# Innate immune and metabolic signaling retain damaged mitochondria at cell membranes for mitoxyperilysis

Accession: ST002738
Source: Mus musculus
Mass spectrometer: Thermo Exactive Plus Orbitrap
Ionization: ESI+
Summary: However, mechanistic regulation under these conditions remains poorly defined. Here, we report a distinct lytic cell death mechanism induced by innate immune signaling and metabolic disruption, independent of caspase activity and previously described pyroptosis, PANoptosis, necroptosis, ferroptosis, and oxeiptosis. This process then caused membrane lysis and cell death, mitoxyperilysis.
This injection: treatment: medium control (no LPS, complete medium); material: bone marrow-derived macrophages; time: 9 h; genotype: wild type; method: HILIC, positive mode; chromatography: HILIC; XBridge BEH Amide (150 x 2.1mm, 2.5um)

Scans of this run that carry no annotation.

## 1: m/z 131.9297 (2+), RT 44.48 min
  mz[62.9292]=76
  mz[72.0808]=41
  mz[72.9372]=41
  mz[88.0757]=98
  mz[90.9033]=999
  mz[108.9138]=133
  mz[121.9662]=60
  mz[126.9245]=28
  mz[131.9298]=124
  mz[149.9404]=161

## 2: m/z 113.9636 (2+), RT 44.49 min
  mz[69.0700]=31
  mz[72.0808]=37
  mz[72.9372]=999
  mz[79.0543]=32
  mz[90.9477]=735
  mz[96.0807]=27
  mz[108.9583]=87
  mz[113.9638]=123
  mz[131.9743]=47

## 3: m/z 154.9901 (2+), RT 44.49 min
  mz[67.0544]=221
  mz[69.9611]=96
  mz[72.9372]=449
  mz[90.9477]=396
  mz[109.1012]=98
  mz[113.9638]=999
  mz[131.9615]=693
  mz[131.9743]=694
  mz[149.9720]=900
  mz[149.9848]=126

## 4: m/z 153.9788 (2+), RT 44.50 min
  mz[68.9627]=247
  mz[71.9294]=51
  mz[86.9732]=106
  mz[95.0857]=71
  mz[109.9892]=253
  mz[127.9997]=56
  mz[130.9630]=579
  mz[137.1328]=127
  mz[148.9736]=999
  mz[171.9900]=61

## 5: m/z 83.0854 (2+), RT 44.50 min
  mz[53.0026]=33
  mz[53.0390]=30
  mz[55.0546]=999
  mz[56.0498]=75
  mz[83.0855]=77

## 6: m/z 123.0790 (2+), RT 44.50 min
  mz[67.0543]=98
  mz[72.9372]=40
  mz[79.0543]=22
  mz[81.0699]=400
  mz[82.0525]=703
  mz[94.7492]=16
  mz[95.0856]=196
  mz[95.5472]=19
  mz[116.7270]=18
  mz[123.0804]=999

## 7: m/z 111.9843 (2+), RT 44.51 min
  mz[55.9347]=113
  mz[67.0543]=62
  mz[70.0652]=185
  mz[70.9419]=241
  mz[70.9579]=999
  mz[84.0809]=49
  mz[88.5032]=44
  mz[88.9685]=129
  mz[89.0019]=195
  mz[98.0074]=60

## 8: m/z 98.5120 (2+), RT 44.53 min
  mz[54.0342]=85
  mz[57.0450]=119
  mz[72.9372]=116
  mz[77.9988]=108
  mz[81.0448]=271
  mz[87.0041]=999
  mz[90.9478]=121
  mz[96.0093]=163
  mz[113.9638]=498
  mz[131.9743]=238

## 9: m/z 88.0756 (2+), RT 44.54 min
  mz[60.0447]=19
  mz[70.0652]=335
  mz[71.0492]=18
  mz[72.9981]=42
  mz[88.0757]=999

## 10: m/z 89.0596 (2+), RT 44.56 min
  mz[58.0290]=147
  mz[65.6094]=32
  mz[71.0685]=46
  mz[71.1964]=32
  mz[72.0445]=86
  mz[75.7173]=33
  mz[87.0040]=73
  mz[89.0597]=999
  mz[92.5815]=39
  mz[101.0478]=36

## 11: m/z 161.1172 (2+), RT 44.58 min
  mz[57.0701]=79
  mz[59.0495]=72
  mz[87.0441]=999
  mz[101.1883]=75
  mz[105.0700]=130
  mz[119.0857]=151
  mz[133.0651]=78
  mz[133.1010]=107
  mz[169.8590]=73
  mz[170.9582]=78

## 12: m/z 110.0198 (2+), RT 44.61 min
  mz[55.1850]=377
  mz[69.0448]=999
  mz[83.8485]=384
  mz[91.6221]=462
  mz[108.4567]=400
  mz[114.3373]=453
  mz[125.9467]=440
  mz[162.9652]=447
  mz[181.5490]=461
  mz[199.6746]=423

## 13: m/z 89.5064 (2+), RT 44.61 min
  mz[72.9372]=265
  mz[74.9977]=58
  mz[75.4961]=63
  mz[77.9987]=64
  mz[87.0041]=777
  mz[96.0094]=145
  mz[99.9481]=64
  mz[108.9583]=222
  mz[113.9638]=999
  mz[131.9743]=338

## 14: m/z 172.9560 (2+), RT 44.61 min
  mz[57.0702]=200
  mz[59.0494]=999
  mz[93.3265]=224
  mz[95.0855]=176
  mz[101.9616]=163
  mz[106.1250]=169
  mz[131.0859]=229
  mz[145.1015]=265
  mz[149.9722]=194
  mz[152.7264]=182

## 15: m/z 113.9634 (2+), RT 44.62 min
  mz[69.0700]=296
  mz[72.0809]=371
  mz[72.9372]=960
  mz[79.0543]=350
  mz[86.0601]=139
  mz[86.0712]=140
  mz[90.9478]=999
  mz[96.0809]=344
  mz[108.9584]=175
  mz[113.9636]=162

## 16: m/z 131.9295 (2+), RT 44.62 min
  mz[62.9293]=72
  mz[72.0808]=54
  mz[72.9372]=30
  mz[88.0758]=125
  mz[90.9033]=999
  mz[108.9139]=276
  mz[121.9662]=46
  mz[126.9243]=87
  mz[131.9299]=85
  mz[149.9405]=234

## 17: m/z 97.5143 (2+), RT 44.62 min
  mz[54.0342]=216
  mz[55.0545]=105
  mz[56.0499]=177
  mz[57.0451]=401
  mz[69.0447]=49
  mz[69.0699]=44
  mz[70.0652]=44
  mz[79.0542]=207
  mz[81.0448]=999
  mz[81.0699]=136

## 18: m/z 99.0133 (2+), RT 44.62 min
  mz[56.0498]=87
  mz[57.0450]=248
  mz[71.0492]=120
  mz[72.0444]=119
  mz[82.0481]=113
  mz[82.0652]=138
  mz[87.0042]=999
  mz[96.0094]=323
  mz[113.9637]=376
  mz[131.9743]=222

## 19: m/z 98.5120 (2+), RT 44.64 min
  mz[54.0342]=239
  mz[57.0450]=664
  mz[70.4341]=125
  mz[81.0449]=999
  mz[81.0699]=184
  mz[113.5461]=128
  mz[129.1728]=119
  mz[136.9527]=131
  mz[146.2131]=131
  mz[181.0290]=116

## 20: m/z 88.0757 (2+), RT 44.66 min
  mz[56.0498]=13
  mz[60.0446]=16
  mz[70.0652]=344
  mz[71.0492]=16
  mz[72.9981]=43
  mz[88.0757]=999

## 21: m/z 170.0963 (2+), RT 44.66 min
  mz[59.0607]=43
  mz[68.0496]=50
  mz[70.0652]=121
  mz[92.0495]=98
  mz[93.0573]=86
  mz[111.0917]=738
  mz[112.0757]=29
  mz[170.0965]=999

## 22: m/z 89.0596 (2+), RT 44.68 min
  mz[58.0290]=124
  mz[63.2370]=22
  mz[64.9475]=25
  mz[71.0686]=37
  mz[72.0445]=127
  mz[72.0808]=24
  mz[82.1046]=30
  mz[89.0597]=999
  mz[102.4272]=27
  mz[107.2857]=27

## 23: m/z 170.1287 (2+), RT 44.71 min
  mz[59.0607]=54
  mz[68.0496]=70
  mz[70.0652]=145
  mz[92.0495]=149
  mz[93.0573]=106
  mz[111.0917]=999
  mz[112.0758]=41
  mz[170.1288]=88

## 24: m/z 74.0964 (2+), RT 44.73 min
  mz[56.0498]=20
  mz[57.0338]=19
  mz[74.0965]=999

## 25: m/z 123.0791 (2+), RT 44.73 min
  mz[67.0544]=61
  mz[81.0699]=207
  mz[82.0526]=999
  mz[95.0856]=98
  mz[123.0805]=694

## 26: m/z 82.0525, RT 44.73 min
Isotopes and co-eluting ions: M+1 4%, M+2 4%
  mz[55.0375]=637
  mz[64.9969]=999

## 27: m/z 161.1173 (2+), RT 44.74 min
  mz[57.0702]=112
  mz[87.0441]=999
  mz[90.6662]=92
  mz[105.0780]=89
  mz[114.5391]=91
  mz[119.0857]=201
  mz[120.0557]=110
  mz[128.8436]=89
  mz[133.0648]=177
  mz[144.7684]=109

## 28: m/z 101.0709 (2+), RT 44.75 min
  mz[53.0026]=60
  mz[55.0546]=259
  mz[57.0702]=999
  mz[59.0494]=49
  mz[59.0607]=328
  mz[60.0447]=131
  mz[101.0711]=31

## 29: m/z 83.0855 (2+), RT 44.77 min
  mz[53.0026]=31
  mz[55.0546]=999
  mz[56.0498]=104
  mz[83.0855]=70

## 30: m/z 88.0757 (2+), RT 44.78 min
  mz[60.0447]=16
  mz[70.0652]=312
  mz[71.0492]=15
  mz[72.9981]=34
  mz[88.0757]=999

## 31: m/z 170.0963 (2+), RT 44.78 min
  mz[59.0606]=43
  mz[68.0495]=52
  mz[70.0652]=101
  mz[92.0494]=81
  mz[93.0573]=75
  mz[111.0917]=638
  mz[112.0756]=24
  mz[170.0964]=999

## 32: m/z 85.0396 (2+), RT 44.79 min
  mz[54.4200]=14
  mz[58.0654]=81
  mz[67.0543]=16
  mz[68.0496]=34
  mz[74.3017]=13
  mz[74.8050]=15
  mz[75.3762]=14
  mz[85.0397]=999
  mz[92.6412]=15

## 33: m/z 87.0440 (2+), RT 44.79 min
  mz[51.7676]=21
  mz[53.0026]=21
  mz[59.0494]=208
  mz[59.0606]=29
  mz[69.0335]=29
  mz[70.0652]=213
  mz[87.0441]=999
  mz[90.0015]=23
  mz[90.5380]=27
  mz[93.9438]=25

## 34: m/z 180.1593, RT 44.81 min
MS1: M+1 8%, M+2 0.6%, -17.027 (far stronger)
  mz[57.6091]=774
  mz[58.6292]=756
  mz[65.8809]=782
  mz[83.2148]=999
  mz[83.7639]=816
  mz[86.3439]=819
  mz[91.3607]=782
  mz[106.8123]=839
  mz[138.5880]=955
  mz[143.5560]=906

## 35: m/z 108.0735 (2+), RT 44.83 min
  mz[63.0444]=207
  mz[65.1273]=164
  mz[67.0292]=405
  mz[73.6528]=170
  mz[77.5038]=164
  mz[80.0495]=231
  mz[88.5125]=165
  mz[90.0631]=999
  mz[93.0574]=272
  mz[100.0950]=166

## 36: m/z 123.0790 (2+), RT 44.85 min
  mz[67.0543]=36
  mz[81.0699]=108
  mz[82.0526]=999
  mz[95.0856]=43
  mz[123.0805]=373

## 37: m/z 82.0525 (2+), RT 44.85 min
  mz[52.2774]=154
  mz[52.4580]=152
  mz[54.0342]=398
  mz[55.0375]=999
  mz[59.6201]=155
  mz[64.2237]=166
  mz[64.9968]=392
  mz[66.6542]=173
  mz[82.0526]=441
  mz[92.8998]=175

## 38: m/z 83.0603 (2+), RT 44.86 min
  mz[53.0026]=31
  mz[53.0390]=38
  mz[55.0546]=999
  mz[56.0498]=112
  mz[83.0604]=180

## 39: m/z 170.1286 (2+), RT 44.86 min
  mz[59.0607]=70
  mz[68.0496]=88
  mz[70.0652]=168
  mz[92.0495]=130
  mz[93.0573]=115
  mz[111.0917]=999
  mz[112.0756]=36
  mz[170.1290]=120

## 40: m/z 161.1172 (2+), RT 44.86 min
  mz[57.0702]=91
  mz[59.0495]=101
  mz[86.9244]=85
  mz[87.0441]=999
  mz[119.0858]=131
  mz[120.0558]=147
  mz[125.8058]=89
  mz[129.1818]=80
  mz[133.0652]=80
  mz[134.0714]=107

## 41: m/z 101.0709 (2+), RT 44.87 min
  mz[53.0026]=73
  mz[55.0546]=275
  mz[57.0702]=999
  mz[59.0495]=48
  mz[59.0607]=344
  mz[60.0447]=110
  mz[101.0711]=37

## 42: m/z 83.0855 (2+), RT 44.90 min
  mz[53.0026]=32
  mz[53.0389]=35
  mz[55.0546]=999
  mz[56.0498]=143
  mz[83.0856]=78

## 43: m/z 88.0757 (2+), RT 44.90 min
  mz[60.0447]=15
  mz[70.0652]=359
  mz[71.0492]=16
  mz[72.9981]=33
  mz[88.0757]=999
  mz[91.6229]=12

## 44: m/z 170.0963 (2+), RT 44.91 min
  mz[59.0607]=40
  mz[68.0496]=48
  mz[70.0653]=89
  mz[92.0495]=83
  mz[93.0573]=75
  mz[111.0917]=702
  mz[112.0757]=21
  mz[170.0965]=999

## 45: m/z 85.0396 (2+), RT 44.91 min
  mz[58.0654]=65
  mz[60.3793]=12
  mz[64.2383]=12
  mz[64.3881]=13
  mz[67.0543]=18
  mz[68.0496]=72
  mz[74.0331]=12
  mz[79.2350]=13
  mz[82.4071]=11
  mz[85.0397]=999

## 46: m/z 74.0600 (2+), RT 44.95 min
  mz[56.0498]=113
  mz[57.0338]=67
  mz[74.0601]=999

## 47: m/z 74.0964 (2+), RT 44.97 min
  mz[56.0498]=25
  mz[57.0338]=13
  mz[74.0965]=999

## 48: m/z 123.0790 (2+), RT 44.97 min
  mz[67.0544]=23
  mz[81.0699]=90
  mz[82.0526]=999
  mz[95.0856]=42
  mz[123.0804]=316

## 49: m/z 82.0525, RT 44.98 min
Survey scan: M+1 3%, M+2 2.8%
  mz[52.9349]=129
  mz[54.0342]=586
  mz[55.0375]=976
  mz[64.9969]=152
  mz[82.0526]=999

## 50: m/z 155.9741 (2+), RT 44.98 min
  mz[58.0654]=999
  mz[69.0699]=108
  mz[84.0654]=93
  mz[91.1388]=84
  mz[97.0762]=185
  mz[110.0714]=103
  mz[113.1077]=108
  mz[114.0916]=382
  mz[119.5118]=97
  mz[120.3447]=99

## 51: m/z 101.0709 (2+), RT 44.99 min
  mz[53.0026]=66
  mz[55.0546]=284
  mz[57.0702]=999
  mz[59.0494]=54
  mz[59.0607]=384
  mz[60.0447]=113
  mz[101.0710]=38

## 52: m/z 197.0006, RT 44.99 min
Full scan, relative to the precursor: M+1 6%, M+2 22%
  mz[80.9480]=804
  mz[95.0856]=800
  mz[109.1013]=612
  mz[132.9584]=990
  mz[133.1012]=484
  mz[137.0963]=845
  mz[150.9690]=999
  mz[151.1118]=530
  mz[155.9747]=915
  mz[173.9851]=677

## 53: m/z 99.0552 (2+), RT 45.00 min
  mz[56.0498]=43
  mz[57.0451]=260
  mz[58.0290]=158
  mz[58.0654]=39
  mz[71.0492]=55
  mz[72.0444]=152
  mz[81.0699]=64
  mz[82.0481]=238
  mz[82.0652]=169
  mz[99.0553]=999
